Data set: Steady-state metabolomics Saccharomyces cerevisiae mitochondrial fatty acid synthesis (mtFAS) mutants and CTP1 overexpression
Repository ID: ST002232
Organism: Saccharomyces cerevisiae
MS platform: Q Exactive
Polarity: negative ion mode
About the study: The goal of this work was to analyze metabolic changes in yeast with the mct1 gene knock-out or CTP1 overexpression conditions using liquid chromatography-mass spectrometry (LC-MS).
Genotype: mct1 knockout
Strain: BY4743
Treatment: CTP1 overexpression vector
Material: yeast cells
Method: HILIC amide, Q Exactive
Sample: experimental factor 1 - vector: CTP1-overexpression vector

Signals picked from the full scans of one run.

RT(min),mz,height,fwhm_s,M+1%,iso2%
7.98,130.092,3.5e6,3,-,-
7.98,132.868,3.2e6,9,-,-
7.98,194.906,2.2e6,2,-,-
7.98,171.041,1.7e6,8,-,-
7.98,326.125,9.5e6,9,16,2
7.98,203.083,8.1e6,13,-,-
7.98,208.062,4.3e6,10,12,-
7.98,365.135,4.2e6,13,-,-
7.98,275.104,3.1e6,10,14,-
7.98,428.131,2.1e6,7,-,-
7.98,312.055,2.0e6,2,-,-
7.98,278.103,1.9e6,8,-,-
7.98,181.064,1.8e6,9,-,-
7.98,362.146,1.6e6,8,-,-
7.99,116.074,3.1e6,7,-,-
8.00,384.126,3.3e6,9,-,-
8.00,136.052,2.0e6,4,-,-
8.00,401.093,1.6e6,9,-,-
8.01,287.052,8.6e6,11,-,-
8.01,402.152,1.8e6,8,-,-
8.02,130.092,5.5e6,2,-,-
8.02,148.052,2.7e6,3,-,-
8.02,113.036,2.2e6,10,-,-
8.02,120.057,2.6e6,1,-,-
8.03,130.091,5.4e6,1,-,-
8.04,134.865,1.8e6,6,-,-
8.05,83.025,3.1e6,2,-,-
8.06,180.072,7.6e6,5,-,-
8.06,148.052,3.1e6,2,9,-
8.06,187.073,2.5e6,6,-,-
8.06,495.197,2.2e6,13,-,-
8.06,136.052,2.2e6,4,-,-
8.07,511.170,2.3e6,11,-,-
8.09,148.052,3.4e6,3,-,-
8.09,122.036,2.4e6,5,-,-
8.09,150.068,1.7e6,5,-,-
8.10,109.041,6.3e6,8,-,-
8.10,130.041,5.4e6,4,-,-
8.10,171.068,4.1e6,4,-,-
8.10,83.025,3.9e6,2,-,-
8.10,120.057,3.8e6,4,-,-
8.10,118.041,3.0e6,6,-,-
8.10,90.010,2.1e6,6,-,-
8.10,121.030,2.1e6,9,-,-
8.10,144.067,3.2e6,10,11,-
8.10,133.052,1.8e6,5,-,-
8.11,180.073,5.0e6,3,-,-
8.11,355.136,4.5e6,3,14,-
8.11,134.895,3.9e6,3,-,-
8.12,155.010,3.5e6,1,-,-
8.13,305.045,3.8e6,5,-,-
8.13,242.960,2.1e6,5,-,-
8.13,623.244,2.0e6,6,-,-
8.14,392.066,9.9e6,5,-,-
8.14,175.061,8.7e6,5,10,-
8.14,408.097,8.2e6,5,18,-
8.14,607.271,3.2e6,5,-,-
8.14,313.056,2.3e6,4,17,-
8.14,146.083,1.6e6,13,-,-
8.15,116.074,5.1e6,4,-,-
8.15,237.092,3.2e6,3,-,-
8.15,603.245,2.2e6,4,28,-
8.15,157.026,2.1e6,8,-,-
8.15,356.044,1.6e6,4,-,-
8.15,318.065,1.6e6,5,-,-
8.15,278.981,6.6e6,6,-,-
8.15,480.189,3.5e6,6,-,-
8.15,154.062,3.2e6,2,-,-
8.15,319.097,1.5e6,5,25,-
8.16,317.101,2.9e6,4,-,-
8.16,393.067,2.2e6,5,-,-
8.16,557.202,1.8e6,4,25,-
8.16,444.118,1.5e6,4,-,-
8.16,138.056,3.6e6,5,-,-
8.16,218.103,2.6e6,6,-,-
8.16,301.104,1.9e6,5,-,-
8.17,173.057,4.7e6,4,-,-
8.17,195.007,1.6e6,3,-,-
8.17,264.055,2.5e6,7,-,-
8.17,110.062,2.3e6,4,-,-
8.17,83.014,2.2e6,2,-,-
8.17,203.068,2.0e6,3,-,-
8.17,110.073,1.7e6,5,-,-
8.17,204.113,1.7e6,2,-,-
8.17,191.050,1.6e6,4,-,-
8.17,130.080,1.5e6,3,-,-
8.18,326.125,7.5e6,7,-,-
8.18,305.081,4.1e6,3,-,-
8.18,155.047,3.5e6,6,-,-
8.18,402.073,2.8e6,5,-,-
8.18,641.208,2.4e6,5,-,-
8.18,135.030,8.5e6,5,7,-
8.18,339.069,6.0e6,5,15,16
8.18,117.929,5.0e6,6,-,-
8.18,186.078,4.0e6,11,-,-
8.18,173.101,2.8e6,4,-,-
8.18,114.934,2.5e6,4,-,-
8.18,366.139,1.6e6,4,-,-
8.18,545.199,1.6e6,3,30,-
8.19,233.078,8.2e6,4,-,-
